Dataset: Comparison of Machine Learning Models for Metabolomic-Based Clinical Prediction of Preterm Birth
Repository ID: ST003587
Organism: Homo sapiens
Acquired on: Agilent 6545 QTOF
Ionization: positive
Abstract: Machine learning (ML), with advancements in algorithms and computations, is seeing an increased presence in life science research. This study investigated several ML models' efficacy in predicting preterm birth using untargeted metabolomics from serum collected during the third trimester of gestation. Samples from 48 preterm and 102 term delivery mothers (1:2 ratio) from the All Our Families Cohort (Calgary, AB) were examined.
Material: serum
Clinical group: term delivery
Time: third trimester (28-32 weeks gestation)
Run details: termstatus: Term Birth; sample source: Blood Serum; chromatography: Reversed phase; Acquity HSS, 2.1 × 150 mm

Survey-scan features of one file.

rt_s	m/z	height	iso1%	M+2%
577	481.276	3.5e2	-	-
578	168.578	1.1e3	-	-
578	367.208	4.7e2	-	-
578	428.285	3.9e2	-	-
578	359.218	8.6e2	-	-
578	485.309	8.2e2	-	-
578	285.101	7.0e2	-	-
578	325.197	5.3e2	-	-
578	450.298	4.3e2	-	-
578	311.126	3.9e2	-	-
578	96.960	3.4e2	-	-
579	291.231	1.2e3	-	-
579	500.273	9.4e2	-	-
579	258.624	8.6e2	-	-
579	284.331	6.7e2	-	-
579	363.177	6.1e2	-	-
579	335.218	5.2e2	-	-
579	179.106	8.7e2	-	-
579	235.168	4.8e2	-	-
579	605.385	3.6e2	-	-
579	335.161	3.6e2	-	-
579	600.376	1.0e3	61	-
579	598.399	3.5e2	-	-
580	112.967	3.5e2	-	-
580	436.799	1.4e3	-	-
580	271.138	1.0e3	29	-
580	524.273	5.4e2	-	-
580	270.623	4.5e2	-	-
581	502.291	2.1e3	26	-
581	439.778	1.5e3	-	-
581	423.198	3.9e2	-	-
581	503.322	4.8e2	-	-
581	293.148	3.8e2	-	-
581	572.435	6.7e2	-	-
581	597.898	4.4e2	-	-
582	78.999	7.0e2	-	-
582	347.218	6.2e2	-	-
582	437.300	6.0e2	-	-
582	855.563	5.5e2	-	-
582	303.646	3.6e2	-	-
582	275.161	4.5e2	-	-
583	200.201	1.6e3	-	-
583	578.363	1.2e3	76	-
583	406.273	3.7e2	-	-
583	451.265	3.5e2	-	-
583	568.337	1.2e3	34	-
583	287.633	9.4e2	-	-
583	590.321	7.2e2	-	-
583	575.885	5.4e2	-	-
583	621.281	3.7e2	-	-
583	140.068	1.9e3	-	-
583	288.633	1.7e3	40	-
583	539.312	1.4e3	-	-
583	604.290	8.3e2	-	-
583	610.307	8.1e2	41	-
583	619.256	4.2e2	-	-
584	811.537	1.0e3	47	-
584	627.297	6.7e2	-	-
584	600.278	4.5e2	-	-
584	289.631	6.1e2	-	-
584	551.312	5.1e2	-	-
584	576.386	4.3e2	-	-
584	539.815	8.2e2	-	-
584	299.218	5.1e2	-	-
584	121.966	3.5e2	-	-
585	347.182	1.1e3	-	-
585	287.131	1.1e3	-	-
585	226.217	4.4e2	-	-
585	300.633	3.4e2	-	-
585	448.289	3.5e2	-	-
586	553.871	9.2e2	-	-
586	368.194	7.5e2	-	-
586	291.193	5.9e2	-	-
587	556.349	1.9e3	58	-
587	219.196	9.0e2	-	-
587	417.765	1.2e3	-	-
587	326.377	1.0e3	-	-
587	236.222	5.1e2	-	-
587	414.786	9.9e2	41	-
587	92.503	4.6e2	-	-
587	325.176	4.6e2	-	-
587	327.213	3.8e2	-	-
587	339.192	3.4e2	-	-
588	307.166	1.2e3	-	-
588	528.409	5.4e2	-	-
588	314.341	4.5e2	-	-
588	273.110	1.7e3	-	-
588	92.006	3.8e2	-	-
588	554.373	6.3e2	-	-
589	454.291	6.4e2	-	-
589	471.288	3.4e2	-	-
589	395.752	1.0e3	-	-
589	352.199	4.3e2	-	-
590	523.345	4.5e2	-	-
590	531.859	1.0e3	61	-
590	295.188	3.6e2	-	-
590	534.838	1.3e3	40	-
590	279.195	1.0e3	-	-
590	247.167	3.8e2	-	-
590	437.192	3.4e2	-	-
591	767.511	1.9e3	-	-
591	762.555	4.3e2	-	-
591	315.231	4.6e2	-	-
591	325.197	4.1e2	-	-
592	263.198	4.5e2	-	-
592	768.514	6.4e2	-	-
592	392.773	4.8e2	-	-
592	737.500	6.5e2	-	-
593	115.964	1.8e3	-	-
594	673.422	4.7e2	-	-
594	339.213	1.3e3	-	-
594	501.333	4.8e2	-	-
594	512.825	1.5e3	36	-
595	267.647	1.7e3	24	-
595	112.966	3.9e2	-	-
595	456.612	3.4e2	75	-
595	373.237	6.7e2	51	-
596	255.193	3.7e2	-	-
596	381.224	3.5e2	-	-
596	321.239	3.4e2	-	-
597	509.845	1.3e3	52	-
597	274.180	1.3e3	-	-
597	315.195	1.1e3	-	-
597	197.594	7.2e2	-	-
597	368.218	4.8e2	-	-
597	177.081	3.5e2	-	-
597	400.125	6.8e2	-	-
597	332.137	6.3e2	-	-
597	218.106	6.1e2	-	-
597	236.096	4.3e2	-	-
597	317.208	3.8e2	-	-
598	349.168	7.6e2	34	-
598	165.054	5.5e2	-	-
598	221.117	5.0e2	-	-
598	670.314	5.0e2	-	-
598	421.745	4.4e2	-	-
598	484.383	3.7e2	-	-
598	328.179	1.4e3	40	-
598	651.409	6.9e2	66	-
598	449.148	4.5e2	-	-
598	639.385	4.0e2	-	-
598	393.158	2.0e3	22	-
598	194.593	1.8e3	28	-
598	249.184	1.6e3	-	-
598	332.221	1.6e3	-	-
598	718.529	5.5e2	-	-
598	451.265	4.5e2	-	-
598	107.966	4.4e2	-	-
598	293.173	4.2e2	-	-
598	297.240	3.9e2	-	-
598	203.107	3.9e2	-	-
599	161.096	1.2e3	-	-
599	269.138	9.9e2	-	-
599	237.111	6.7e2	-	-
599	408.122	5.1e2	-	-
599	345.166	4.7e2	-	-
599	253.143	3.7e2	-	-
599	648.932	3.6e2	-	-
599	209.117	9.7e2	-	-
599	363.156	5.8e2	-	-
599	479.319	4.6e2	-	-
599	323.184	3.5e2	-	-
600	261.182	3.7e2	-	-
600	630.400	3.4e2	-	-
600	437.211	5.9e2	-	-
600	186.981	3.8e2	-	-
600	487.833	1.7e3	17	-
601	626.918	5.6e2	-	-
601	319.187	4.2e2	-	-
601	305.208	4.9e2	-	-
601	400.722	3.9e2	-	-
601	246.623	6.7e2	-	-
601	369.202	4.6e2	-	-
601	247.167	4.1e2	-	-
602	476.274	1.6e3	19	-
602	539.318	1.6e3	30	-
602	488.334	7.6e2	-	-
602	627.420	4.1e2	-	-
602	629.396	1.0e3	64	-
603	491.313	6.6e2	-	-
603	674.503	5.8e2	-	-
603	119.959	3.5e2	-	-
603	327.193	1.1e3	-	-
603	140.961	4.4e2	-	-
604	468.799	1.8e3	-	-
604	607.383	1.3e3	67	-
604	255.193	5.6e2	-	-
604	269.208	4.7e2	-	-
604	466.821	3.8e2	-	-
604	121.966	3.6e2	-	-
604	339.192	3.5e2	-	-
604	429.143	5.5e2	-	-
604	505.311	4.4e2	-	-
605	202.591	4.4e2	-	-
605	465.820	1.6e3	-	-
605	604.906	6.3e2	68	-
605	279.194	3.4e2	-	-
606	466.321	7.6e2	-	-
606	608.386	4.7e2	-	-
607	467.260	1.4e3	-	-
